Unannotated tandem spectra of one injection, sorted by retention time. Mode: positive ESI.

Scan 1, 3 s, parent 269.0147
(73.047 999) | (75.044 216) | (91.058 949) | (93.054 251) | (224.213 67) | (228.999 151) | (230.999 297) | (240.946 141) | (242.944 92) | (250.965 85) | (253.004 64) | (254.955 388) | (254.982 195) | (266.994 635)

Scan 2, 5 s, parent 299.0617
(51.032 142) | (73.048 199) | (86.862 154) | (91.058 246) | (268.998 416) | (285.030 999)

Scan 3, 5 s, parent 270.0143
(73.047 802) | (74.051 377) | (91.015 339) | (91.057 633) | (92.057 447) | (96.110 369) | (133.106 371) | (158.831 331) | (233.890 320) | (237.952 397) | (255.960 450) | (267.996 999)

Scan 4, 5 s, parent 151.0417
(55.979 171) | (67.054 168) | (73.047 495) | (75.044 361) | (81.070 347) | (91.057 479) | (93.037 296) | (93.055 411) | (95.034 202) | (95.086 618) | (105.070 207) | (109.065 195) | (109.102 324) | (151.042 999)

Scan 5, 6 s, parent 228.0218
(57.071 810) | (102.092 744) | (109.850 869) | (113.073 707) | (120.993 665) | (221.822 999)

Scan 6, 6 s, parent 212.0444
(51.721 491) | (106.406 389) | (134.207 508) | (151.532 458) | (184.226 454) | (212.046 999)

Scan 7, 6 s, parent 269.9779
(73.047 51) | (80.069 21) | (91.057 64) | (92.057 34) | (93.054 22) | (120.089 20) | (230.996 26) | (255.958 33) | (267.996 70) | (269.976 999)

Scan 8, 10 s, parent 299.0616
(73.047 198) | (91.058 211) | (140.114 137) | (214.259 130) | (224.216 226) | (240.278 146) | (268.996 447) | (283.048 190) | (285.028 999)

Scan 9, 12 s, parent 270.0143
(61.023 321) | (73.047 920) | (75.044 362) | (90.897 343) | (91.057 999) | (93.053 340) | (174.908 365) | (231.999 357) | (254.954 382) | (255.961 590) | (267.996 765)

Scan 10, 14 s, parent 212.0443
(76.055 292) | (89.887 300) | (110.035 379) | (164.889 319) | (187.135 370) | (212.046 999)

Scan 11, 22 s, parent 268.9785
(72.956 18) | (99.999 17) | (266.998 25) | (268.978 999)

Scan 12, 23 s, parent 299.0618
(51.029 60) | (73.048 69) | (76.037 53) | (91.058 56) | (224.236 95) | (283.030 169) | (285.028 177) | (297.333 58) | (299.062 999)

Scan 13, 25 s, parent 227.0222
(69.071 596) | (97.101 540) | (210.992 999) | (224.230 694)

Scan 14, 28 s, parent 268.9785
(77.935 14) | (129.970 16) | (166.873 14) | (244.190 13) | (249.102 15) | (266.999 36) | (268.978 999)

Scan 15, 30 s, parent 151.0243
(67.055 190) | (75.961 180) | (81.070 420) | (93.892 176) | (95.086 379) | (105.070 326) | (107.086 196) | (109.065 276) | (109.102 315) | (117.967 184) | (123.081 238) | (133.064 174) | (140.982 176) | (151.024 999)

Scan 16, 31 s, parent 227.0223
(69.070 107) | (83.086 72) | (127.021 62) | (132.102 61) | (205.896 55) | (210.990 147) | (227.021 999)

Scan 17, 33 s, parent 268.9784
(73.047 15) | (168.015 15) | (267.000 23) | (268.978 999)

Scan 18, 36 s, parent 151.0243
(67.055 276) | (81.071 407) | (95.050 295) | (95.086 724) | (105.071 318) | (109.065 291) | (109.102 271) | (117.966 271) | (123.080 385) | (128.019 266) | (151.024 999)

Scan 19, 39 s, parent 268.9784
(82.027 17) | (130.823 14) | (210.068 17) | (219.995 13) | (266.999 32) | (268.978 999)

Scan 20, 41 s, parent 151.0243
(59.013 148) | (63.066 150) | (75.027 182) | (93.071 167) | (105.070 187) | (107.086 174) | (109.066 225) | (116.967 149) | (117.923 177) | (117.966 249) | (123.081 277) | (133.101 167) | (151.024 999)

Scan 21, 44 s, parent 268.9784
(67.093 17) | (157.838 21) | (254.962 21) | (267.001 24) | (268.978 999)

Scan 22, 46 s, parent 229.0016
(108.984 52) | (140.113 49) | (221.248 90) | (221.270 113) | (229.001 999)

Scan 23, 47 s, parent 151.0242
(68.983 152) | (82.014 191) | (86.993 194) | (95.086 46) | (100.025 472) | (105.004 242) | (109.065 63) | (109.101 46) | (110.009 124) | (118.035 260) | (123.014 102) | (128.019 999) | (146.030 381) | (151.024 189)

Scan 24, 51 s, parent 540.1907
(64.997 20) | (203.053 34) | (218.222 102) | (225.014 25) | (258.094 24) | (288.105 28) | (303.352 26) | (318.116 210) | (378.137 999) | (378.193 26) | (540.190 266)

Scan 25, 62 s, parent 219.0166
(61.011 70) | (80.946 39) | (93.034 58) | (98.956 25) | (116.967 116) | (121.029 39) | (130.982 202) | (144.998 226) | (156.998 41) | (157.011 35) | (159.014 999) | (176.969 43) | (203.144 55) | (219.014 127)

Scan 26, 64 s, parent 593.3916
(74.097 999) | (81.113 31) | (147.186 99) | (183.162 431) | (185.160 113) | (226.765 36) | (303.340 70) | (560.751 30)

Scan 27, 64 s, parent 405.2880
(61.922 51) | (74.097 999) | (185.159 79) | (212.943 48) | (215.865 45) | (217.201 165) | (217.227 132) | (303.330 92)

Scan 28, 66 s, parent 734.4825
(74.097 999) | (144.101 32) | (147.186 144) | (149.066 37) | (183.162 447) | (185.159 416) | (218.920 115) | (233.204 30) | (294.225 41)

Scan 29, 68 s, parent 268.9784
(61.011 34) | (61.945 27) | (63.007 23) | (81.114 28) | (123.947 23) | (130.982 27) | (136.061 45) | (137.046 135) | (137.065 74) | (206.963 28) | (208.959 66) | (224.255 30) | (267.001 26) | (268.978 999)

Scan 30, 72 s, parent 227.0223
(55.055 145) | (80.956 93) | (86.097 94) | (130.982 244) | (144.997 357) | (187.992 107) | (199.008 409) | (210.991 101) | (224.251 148) | (227.019 999)

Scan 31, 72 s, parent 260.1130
(90.055 95) | (125.060 70) | (155.094 101) | (158.081 83) | (160.097 134) | (166.086 109) | (168.066 97) | (183.089 176) | (186.076 228) | (200.092 83) | (201.098 160) | (201.118 66) | (214.107 669) | (260.111 999)

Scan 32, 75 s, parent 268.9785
(137.046 851) | (196.992 75) | (221.277 33) | (267.000 22) | (268.978 999)

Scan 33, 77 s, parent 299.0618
(53.061 50) | (91.057 56) | (124.130 58) | (164.121 57) | (175.100 56) | (179.196 53) | (218.170 53) | (283.030 147) | (285.029 131) | (299.062 999)

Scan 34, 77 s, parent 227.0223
(69.092 487) | (74.949 491) | (78.055 482) | (86.098 698) | (97.102 532) | (203.938 529) | (210.990 561) | (225.006 999)

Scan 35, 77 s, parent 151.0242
(61.011 148) | (72.938 26) | (73.047 636) | (75.027 34) | (90.948 30) | (91.058 999) | (95.086 40) | (105.070 25) | (117.967 22) | (120.941 42) | (123.116 23) | (136.037 40) | (138.951 36) | (151.025 87)

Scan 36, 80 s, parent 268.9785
(137.046 119) | (196.992 29) | (222.818 40) | (266.999 35) | (268.978 999)

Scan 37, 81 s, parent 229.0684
(72.081 77) | (186.952 70) | (224.246 76) | (229.068 999)

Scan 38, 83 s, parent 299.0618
(268.996 88) | (281.051 75) | (283.031 202) | (285.028 114) | (299.062 999)

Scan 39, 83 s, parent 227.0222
(69.071 587) | (72.100 470) | (81.089 482) | (82.996 589) | (83.086 610) | (86.097 758) | (203.937 609) | (205.207 484) | (210.991 857) | (220.765 999)

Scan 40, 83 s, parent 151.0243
(61.011 157) | (72.938 30) | (73.047 656) | (75.027 58) | (81.096 39) | (91.058 999) | (93.037 32) | (95.086 42) | (109.065 47) | (117.966 32) | (138.951 32) | (151.024 186)

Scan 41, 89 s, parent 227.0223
(57.071 119) | (69.071 133) | (86.097 117) | (192.980 121) | (210.992 140) | (227.019 999)

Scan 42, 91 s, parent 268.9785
(69.989 19) | (97.980 25) | (130.898 19) | (137.045 30) | (258.098 20) | (266.999 20) | (268.978 999)

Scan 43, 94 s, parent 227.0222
(86.097 634) | (132.855 486) | (154.984 443) | (181.209 484) | (183.117 572) | (203.939 859) | (210.992 999)

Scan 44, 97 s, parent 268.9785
(54.031 20) | (55.075 20) | (55.404 20) | (58.798 22) | (100.780 22) | (132.560 19) | (158.584 20) | (221.646 50) | (268.978 999)

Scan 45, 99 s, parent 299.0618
(73.048 52) | (281.050 79) | (283.031 185) | (285.028 171) | (299.062 999)

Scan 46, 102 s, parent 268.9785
(51.122 21) | (62.491 22) | (145.463 25) | (224.236 35) | (268.978 999)

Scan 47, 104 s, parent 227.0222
(86.097 808) | (90.977 789) | (210.990 999) | (216.890 613)

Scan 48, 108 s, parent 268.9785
(52.902 23) | (85.068 23) | (140.930 26) | (163.043 25) | (224.244 42) | (268.978 999)

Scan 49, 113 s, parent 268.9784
(91.908 23) | (178.974 24) | (224.233 27) | (268.978 999)

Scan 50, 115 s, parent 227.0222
(66.045 724) | (86.097 999) | (98.926 807)

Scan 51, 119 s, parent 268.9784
(50.189 19) | (50.840 23) | (57.854 21) | (91.548 24) | (199.333 29) | (222.811 38) | (268.978 999)

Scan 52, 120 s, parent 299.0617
(73.048 50) | (85.015 38) | (91.058 45) | (136.062 201) | (137.065 165) | (266.998 70) | (281.049 59) | (283.029 182) | (285.029 109) | (299.062 999)

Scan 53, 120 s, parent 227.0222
(86.097 746) | (114.091 574) | (137.989 546) | (188.895 614) | (203.940 798) | (210.990 999) | (216.891 705)

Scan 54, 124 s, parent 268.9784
(58.890 23) | (96.109 25) | (131.001 23) | (230.996 30) | (268.978 999)

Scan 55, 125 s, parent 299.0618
(73.048 50) | (148.917 46) | (217.984 185) | (248.794 52) | (283.030 165) | (285.026 98) | (299.062 999)

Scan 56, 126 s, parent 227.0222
(68.033 101) | (72.050 106) | (75.943 97) | (84.056 99) | (86.097 248) | (115.110 110) | (149.937 103) | (210.991 335) | (227.018 999)

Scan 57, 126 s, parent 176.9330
(59.050 999) | (61.011 241) | (98.962 243) | (128.951 260) | (130.982 318) | (131.086 487) | (135.945 301) | (149.096 312) | (149.132 232) | (153.998 347) | (159.117 256) | (169.035 263) | (171.996 371) | (176.933 685)

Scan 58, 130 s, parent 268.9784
(105.032 23) | (126.875 27) | (268.978 999)

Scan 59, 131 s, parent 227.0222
(69.071 100) | (210.992 106) | (217.953 398) | (227.018 999)

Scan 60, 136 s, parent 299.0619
(59.078 42) | (91.058 63) | (220.204 80) | (220.226 92) | (265.021 46) | (266.998 52) | (281.051 70) | (283.030 211) | (285.029 81) | (299.062 999)

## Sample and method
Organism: Tolypothrix tenuis SAG 94.79
MS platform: Q Exactive HF
Setting: shaking flask culture
Extract: 80% methanol
Material: cell pellet
Dataset: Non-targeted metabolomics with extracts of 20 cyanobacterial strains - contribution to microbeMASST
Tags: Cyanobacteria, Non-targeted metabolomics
